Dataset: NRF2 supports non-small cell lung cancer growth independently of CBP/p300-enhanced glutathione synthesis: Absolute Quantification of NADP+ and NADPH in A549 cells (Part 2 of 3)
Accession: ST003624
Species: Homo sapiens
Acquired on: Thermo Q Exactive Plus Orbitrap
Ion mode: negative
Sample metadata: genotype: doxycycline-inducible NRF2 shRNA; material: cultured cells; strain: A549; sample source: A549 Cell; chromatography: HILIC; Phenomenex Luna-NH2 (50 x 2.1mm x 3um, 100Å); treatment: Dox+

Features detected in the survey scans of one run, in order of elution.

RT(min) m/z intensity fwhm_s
1.57 82.954 1.9e6 3
1.57 250.031 1.0e6 14
1.57 147.044 2.4e5 12
1.57 347.104 1.9e5 17
1.57 301.066 1.8e5 9
1.57 337.063 1.6e5 9
1.57 305.997 7.6e4 9
1.57 353.038 7.1e4 5
1.57 228.049 1.8e6 14
1.57 229.998 9.3e5 14
1.57 326.017 6.2e5 15
1.57 266.005 4.7e5 11
1.57 315.082 3.7e5 10
1.57 251.990 2.4e5 9
1.57 332.035 1.5e5 14
1.57 132.036 1.1e5 7
1.57 353.028 1.1e5 7
1.57 359.045 1.0e5 10
1.57 423.995 7.8e4 14
1.57 317.030 6.6e4 10
1.58 394.005 8.1e4 15
1.58 114.020 1.1e5 14
1.58 348.008 7.6e4 12
1.58 133.028 7.0e4 9
1.58 129.020 6.6e4 14
1.59 663.106 2.5e5 13
1.59 408.021 1.9e5 16
1.59 230.007 1.3e5 9
1.59 375.018 7.9e4 6
1.59 323.048 7.6e4 5
1.59 231.002 7.5e4 13
1.59 84.951 8.2e5 3
1.60 662.103 9.2e5 14
1.60 540.055 2.4e5 12
1.60 229.052 1.4e5 15
1.60 744.107 1.3e5 12
1.60 327.021 8.3e4 10
1.60 248.007 6.7e4 10
1.61 228.038 9.0e4 14
1.61 80.965 8.2e4 18
1.62 132.982 9.3e5 13
1.62 146.054 1.6e5 13
1.62 301.167 8.2e4 51
1.63 175.043 1.6e6 5
1.63 99.007 8.6e5 4
1.63 146.040 4.8e5 9
1.63 76.970 3.5e5 3
1.63 141.012 2.8e5 4
1.63 320.011 1.3e5 13
1.63 132.025 1.1e5 4
1.64 194.906 2.5e5 37
1.65 73.030 4.8e5 16
1.65 402.003 7.8e4 16
1.65 199.171 1.0e5 59
1.65 216.986 6.9e4 4
1.66 128.036 1.8e6 2
1.67 76.970 3.7e5 3
1.67 141.012 3.1e5 3
1.68 175.043 1.7e6 3
1.68 89.025 4.2e5 2
1.68 164.003 7.5e4 18
1.69 155.002 1.8e5 16
1.71 135.971 1.0e6 22
1.71 157.054 6.3e4 5
1.71 172.082 2.8e5 4
1.72 89.025 4.6e5 4
1.72 216.989 1.2e5 3
1.73 175.043 1.9e6 3
1.73 73.030 4.7e5 3
1.73 146.041 3.1e5 5
1.73 137.967 6.5e4 25
1.73 148.008 8.6e5 60
1.73 172.081 3.1e5 7
1.73 224.024 1.9e5 28
1.73 490.024 7.3e4 16
1.73 160.062 7.1e4 13
1.74 167.021 2.0e5 9
1.74 320.997 1.2e5 10
1.74 131.062 1.0e5 51
1.75 142.975 5.2e5 22
1.75 124.002 2.3e5 31
1.76 76.970 3.7e5 6
1.76 132.982 7.9e5 4
1.76 187.107 1.2e5 46
1.76 177.964 6.6e4 16
1.77 84.951 1.1e6 3
1.77 89.025 4.1e5 16
1.77 198.104 1.4e5 42
1.77 256.237 1.3e5 45
1.77 175.043 2.0e6 6
1.77 305.023 3.8e5 25
1.78 94.981 1.1e6 16
1.80 136.937 3.4e5 25
1.80 387.027 7.2e4 10
1.80 202.996 6.6e4 13
1.80 94.981 9.9e5 3
1.80 366.994 3.1e5 21
1.81 141.023 4.0e5 86
1.81 73.030 4.9e5 5
1.81 382.968 8.3e4 14
1.82 381.010 1.2e6 24
1.82 314.981 6.9e5 22
1.82 300.010 5.4e5 37
1.82 76.970 3.2e5 1
1.82 172.081 3.2e5 10
1.82 216.983 9.8e4 11
1.82 217.027 9.4e4 3
1.82 202.978 9.2e4 11
1.82 524.984 8.8e4 14
1.82 216.974 7.5e4 1
1.82 464.971 6.4e4 11
1.83 396.984 2.5e5 38
1.84 132.982 1.3e6 4
1.84 216.980 8.2e4 3
1.84 126.997 6.2e4 15
1.84 217.012 6.2e5 37
1.84 112.986 4.5e5 18
1.84 285.994 1.3e5 19
1.84 68.014 8.8e4 48
1.84 204.983 8.5e4 32
1.85 222.000 1.6e5 34
1.85 76.970 3.5e5 2
1.85 105.046 1.2e5 29
1.86 332.982 1.5e5 18
1.86 129.056 8.9e4 106
1.86 478.987 1.3e5 19
1.86 173.108 1.1e5 29
1.86 202.998 8.4e4 13
1.87 94.981 9.8e5 3
1.87 217.014 6.6e5 44
1.87 76.970 4.0e5 4
1.87 216.989 2.6e5 44
1.87 68.996 1.8e5 52
1.87 302.999 1.4e5 20
1.87 206.980 3.0e5 33
1.87 378.986 1.8e5 20
1.87 315.983 8.1e4 15
1.87 176.989 7.6e4 13
1.88 442.980 2.8e5 15
1.88 172.081 2.8e5 20
1.88 472.970 9.4e4 15
1.88 376.998 8.6e4 17
1.88 192.959 7.7e4 20
1.89 90.972 1.7e5 42
1.89 360.977 9.8e5 25
1.89 218.999 6.5e5 44
1.89 217.017 2.5e5 41
1.89 204.991 1.7e5 26
1.89 414.985 1.2e5 16
1.90 172.081 3.3e5 17
1.90 219.999 1.6e5 24
1.90 496.988 9.7e4 18
1.91 84.952 9.8e5 2
1.91 142.023 8.0e4 3
1.91 224.993 2.0e5 38
1.91 301.011 1.2e5 21
1.91 448.998 1.1e5 17
1.91 346.961 1.1e5 15
1.92 65.015 1.8e6 3
1.92 284.991 1.5e6 33
1.92 132.982 1.4e6 2
1.92 456.996 9.7e5 21
1.92 539.000 2.2e5 17
1.92 178.986 2.0e5 40
1.92 532.983 1.8e5 9
1.92 382.013 1.5e5 19
1.92 614.986 9.8e4 12
1.92 621.003 9.3e4 16
1.92 545.017 9.1e4 13
1.92 554.973 7.4e4 8
1.92 361.981 9.2e4 18
1.92 374.245 6.8e4 2
1.93 94.981 1.0e6 6
1.93 141.012 4.1e5 6
1.93 80.917 7.4e4 31
1.94 155.947 8.0e5 23
1.94 99.007 4.1e5 23
1.95 84.952 1.0e6 1
1.95 141.013 4.0e5 3
1.97 76.970 3.5e5 3
1.97 217.020 1.5e5 17
1.97 202.980 6.9e4 7
1.98 270.926 1.7e5 93
1.98 304.061 7.7e4 9
1.99 132.982 1.2e6 17
2.00 136.937 4.2e5 15
2.00 463.013 3.1e5 21
2.00 235.182 1.8e5 87
2.00 184.010 9.8e4 9
2.00 65.015 1.9e6 7
2.00 84.951 1.1e6 1
2.00 199.988 1.4e5 18
2.00 82.030 1.0e5 5
2.00 91.031 6.6e4 12
2.02 128.036 1.2e5 4
2.02 187.010 3.8e5 26
2.02 283.029 2.3e5 30
2.02 157.124 2.0e5 112
2.02 141.025 1.6e5 10
2.02 344.999 8.0e4 19
